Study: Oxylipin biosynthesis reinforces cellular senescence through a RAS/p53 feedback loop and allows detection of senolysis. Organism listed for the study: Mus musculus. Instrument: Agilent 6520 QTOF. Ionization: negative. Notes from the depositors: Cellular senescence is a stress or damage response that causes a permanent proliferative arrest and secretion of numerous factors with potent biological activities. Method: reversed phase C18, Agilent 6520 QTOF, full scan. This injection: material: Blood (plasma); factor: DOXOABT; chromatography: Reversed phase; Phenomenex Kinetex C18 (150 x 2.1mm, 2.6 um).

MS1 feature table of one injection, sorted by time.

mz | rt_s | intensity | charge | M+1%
849.701 | 1904 | 1.7e3 | - | -
843.709 | 1904 | 1.6e3 | - | -
945.780 | 1904 | 1.6e3 | - | -
1037.806 | 1904 | 1.6e3 | - | -
757.623 | 1904 | 1.4e3 | - | -
382.373 | 1904 | 1.3e3 | - | -
637.515 | 1904 | 1.3e3 | - | -
143.104 | 1906 | 2.6e3 | - | -
1055.936 | 1906 | 2.6e3 | - | -
719.630 | 1906 | 2.1e3 | - | -
223.029 | 1906 | 2.0e3 | - | -
293.201 | 1906 | 1.9e3 | - | -
151.073 | 1906 | 1.8e3 | - | -
84.013 | 1906 | 1.7e3 | - | -
917.765 | 1906 | 1.7e3 | - | -
787.680 | 1906 | 1.7e3 | - | -
603.521 | 1906 | 1.5e3 | - | -
771.610 | 1907 | 3.3e3 | - | -
425.343 | 1907 | 3.0e3 | - | -
825.634 | 1907 | 3.0e3 | - | -
748.652 | 1907 | 2.8e3 | - | -
975.790 | 1907 | 2.6e3 | - | -
765.638 | 1907 | 2.5e3 | - | -
733.636 | 1907 | 2.4e3 | 1 | 74
607.518 | 1907 | 2.2e3 | - | -
293.179 | 1907 | 2.1e3 | - | -
946.764 | 1907 | 1.9e3 | - | -
901.745 | 1907 | 1.8e3 | - | -
1001.792 | 1907 | 1.8e3 | - | -
726.317 | 1907 | 1.6e3 | - | -
715.606 | 1908 | 2.4e3 | - | -
863.727 | 1908 | 2.1e3 | - | -
605.553 | 1908 | 2.0e3 | - | -
923.734 | 1908 | 1.5e3 | - | -
1121.911 | 1908 | 1.4e3 | - | -
1137.876 | 1908 | 1.3e3 | - | -
185.185 | 1909 | 3.4e3 | - | -
977.803 | 1909 | 2.2e3 | - | -
529.459 | 1909 | 1.7e3 | - | -
131.035 | 1909 | 1.6e3 | - | -
832.710 | 1909 | 1.3e3 | - | -
748.404 | 1909 | 1.2e3 | - | -
893.738 | 1910 | 3.1e3 | - | -
858.622 | 1910 | 2.9e3 | - | -
947.767 | 1910 | 2.8e3 | - | -
1005.793 | 1910 | 2.7e3 | - | -
778.681 | 1910 | 2.6e3 | - | -
200.120 | 1910 | 2.5e3 | - | -
827.411 | 1910 | 2.4e3 | - | -
865.656 | 1910 | 2.4e3 | - | -
780.380 | 1910 | 2.4e3 | - | -
892.746 | 1910 | 2.3e3 | - | -
764.665 | 1910 | 2.1e3 | - | -
965.738 | 1910 | 2.1e3 | - | -
795.651 | 1910 | 2.1e3 | - | -
862.706 | 1910 | 1.9e3 | - | -
979.781 | 1910 | 1.9e3 | - | -
1025.777 | 1910 | 1.8e3 | - | -
964.747 | 1910 | 1.8e3 | - | -
280.944 | 1910 | 1.7e3 | - | -
404.283 | 1910 | 1.6e3 | - | -
1133.866 | 1910 | 1.5e3 | - | -
1123.846 | 1910 | 1.5e3 | - | -
1018.811 | 1910 | 1.4e3 | - | -
1046.849 | 1910 | 1.3e3 | - | -
437.410 | 1911 | 2.7e3 | - | -
935.743 | 1911 | 2.3e3 | - | -
903.751 | 1911 | 2.0e3 | - | -
828.652 | 1911 | 1.3e3 | - | -
493.270 | 1912 | 3.0e3 | - | -
159.071 | 1912 | 3.0e3 | - | -
535.497 | 1912 | 2.6e3 | - | -
645.582 | 1912 | 2.4e3 | - | -
509.426 | 1912 | 1.9e3 | - | -
1031.833 | 1912 | 1.4e3 | - | -
957.794 | 1912 | 1.3e3 | - | -
820.696 | 1912 | 1.2e3 | - | -
749.626 | 1913 | 3.2e3 | - | -
835.684 | 1913 | 3.0e3 | - | -
1007.776 | 1913 | 2.4e3 | - | -
767.560 | 1913 | 2.3e3 | - | -
1017.818 | 1913 | 2.1e3 | - | -
990.807 | 1913 | 2.0e3 | - | -
1105.853 | 1913 | 2.0e3 | - | -
992.805 | 1913 | 1.9e3 | - | -
609.490 | 1913 | 1.8e3 | - | -
848.710 | 1913 | 1.7e3 | - | -
908.728 | 1913 | 1.7e3 | - | -
666.593 | 1913 | 1.6e3 | - | -
950.755 | 1913 | 1.6e3 | - | -
822.679 | 1913 | 1.6e3 | - | -
974.802 | 1913 | 1.4e3 | - | -
1117.867 | 1913 | 1.3e3 | - | -
873.724 | 1914 | 3.1e3 | - | -
649.599 | 1914 | 3.0e3 | - | -
919.763 | 1914 | 2.6e3 | - | -
731.638 | 1914 | 2.5e3 | - | -
284.932 | 1914 | 2.4e3 | - | -
890.736 | 1914 | 1.9e3 | - | -
282.251 | 1914 | 1.6e3 | - | -
717.632 | 1915 | 2.0e3 | - | -
631.570 | 1915 | 1.4e3 | - | -
1019.790 | 1916 | 2.7e3 | - | -
691.594 | 1916 | 2.7e3 | - | -
533.400 | 1916 | 2.6e3 | - | -
425.344 | 1916 | 2.5e3 | - | -
678.605 | 1916 | 2.5e3 | - | -
949.753 | 1916 | 2.3e3 | - | -
965.753 | 1916 | 2.0e3 | - | -
1023.792 | 1916 | 2.0e3 | - | -
509.435 | 1916 | 1.8e3 | - | -
1075.841 | 1916 | 1.8e3 | - | -
973.775 | 1916 | 1.8e3 | - | -
952.743 | 1916 | 1.7e3 | - | -
563.348 | 1916 | 1.7e3 | - | -
1065.818 | 1916 | 1.6e3 | - | -
976.791 | 1916 | 1.5e3 | - | -
1131.875 | 1916 | 1.5e3 | - | -
1043.815 | 1916 | 1.5e3 | - | -
1032.822 | 1916 | 1.2e3 | - | -
805.649 | 1917 | 2.5e3 | - | -
719.619 | 1917 | 2.1e3 | - | -
1047.833 | 1917 | 2.0e3 | - | -
975.809 | 1917 | 2.0e3 | - | -
887.751 | 1917 | 1.9e3 | - | -
764.682 | 1917 | 1.7e3 | - | -
84.013 | 1917 | 1.6e3 | - | -
1057.865 | 1917 | 1.4e3 | - | -
118.059 | 1917 | 1.3e3 | - | -
904.765 | 1917 | 1.3e3 | - | -
591.550 | 1918 | 3.2e3 | - | -
593.520 | 1918 | 2.6e3 | - | -
703.623 | 1918 | 2.4e3 | - | -
773.663 | 1918 | 2.4e3 | - | -
279.225 | 1918 | 1.9e3 | - | -
873.737 | 1918 | 1.7e3 | - | -
987.807 | 1918 | 1.5e3 | - | -
550.516 | 1918 | 1.3e3 | - | -
923.749 | 1918 | 1.2e3 | - | -
713.057 | 1918 | 1.2e3 | - | -
891.744 | 1919 | 3.3e3 | - | -
917.754 | 1919 | 2.3e3 | - | -
737.581 | 1919 | 2.1e3 | - | -
820.687 | 1919 | 2.1e3 | - | -
895.703 | 1919 | 1.8e3 | - | -
1087.842 | 1919 | 1.5e3 | - | -
1022.792 | 1919 | 1.4e3 | - | -
833.705 | 1920 | 2.4e3 | - | -
765.633 | 1920 | 2.3e3 | - | -
1077.843 | 1920 | 2.1e3 | - | -
959.806 | 1920 | 1.9e3 | - | -
804.467 | 1920 | 1.4e3 | - | -
159.074 | 1921 | 2.9e3 | - | -
733.649 | 1921 | 2.2e3 | - | -
665.591 | 1921 | 1.7e3 | - | -
179.138 | 1921 | 1.6e3 | - | -
887.739 | 1921 | 1.5e3 | - | -
656.430 | 1921 | 1.5e3 | - | -
225.117 | 1921 | 1.4e3 | - | -
237.150 | 1921 | 1.4e3 | - | -
674.625 | 1921 | 1.3e3 | - | -
947.754 | 1922 | 3.3e3 | - | -
963.774 | 1922 | 3.2e3 | - | -
832.487 | 1922 | 3.1e3 | - | -
695.584 | 1922 | 3.1e3 | - | -
769.394 | 1922 | 2.8e3 | - | -
961.790 | 1922 | 2.7e3 | - | -
936.579 | 1922 | 2.5e3 | - | -
735.607 | 1922 | 2.4e3 | - | -
859.676 | 1922 | 2.3e3 | - | -
723.567 | 1922 | 2.3e3 | - | -
936.738 | 1922 | 2.3e3 | - | -
964.757 | 1922 | 2.2e3 | - | -
341.224 | 1922 | 2.1e3 | - | -
460.345 | 1922 | 1.7e3 | - | -
1103.885 | 1922 | 1.6e3 | - | -
687.573 | 1922 | 1.5e3 | - | -
1115.845 | 1922 | 1.5e3 | - | -
922.747 | 1922 | 1.4e3 | - | -
807.665 | 1923 | 2.4e3 | 1 | 75
565.504 | 1923 | 2.1e3 | - | -
989.809 | 1923 | 2.0e3 | 1 | 61
592.558 | 1923 | 1.8e3 | - | -
931.785 | 1923 | 1.8e3 | - | -
1133.882 | 1923 | 1.5e3 | - | -
187.087 | 1923 | 1.4e3 | - | -
1004.807 | 1923 | 1.3e3 | - | -
943.794 | 1923 | 1.3e3 | - | -
971.772 | 1923 | 1.3e3 | - | -
635.594 | 1924 | 3.3e3 | - | -
153.055 | 1924 | 3.1e3 | - | -
157.050 | 1924 | 2.5e3 | - | -
121.064 | 1924 | 2.4e3 | - | -
790.682 | 1924 | 1.6e3 | - | -
659.578 | 1924 | 1.5e3 | - | -
135.045 | 1924 | 1.4e3 | - | -
849.681 | 1925 | 3.1e3 | - | -
825.629 | 1925 | 3.0e3 | - | -
649.567 | 1925 | 2.7e3 | - | -
325.231 | 1925 | 2.5e3 | - | -
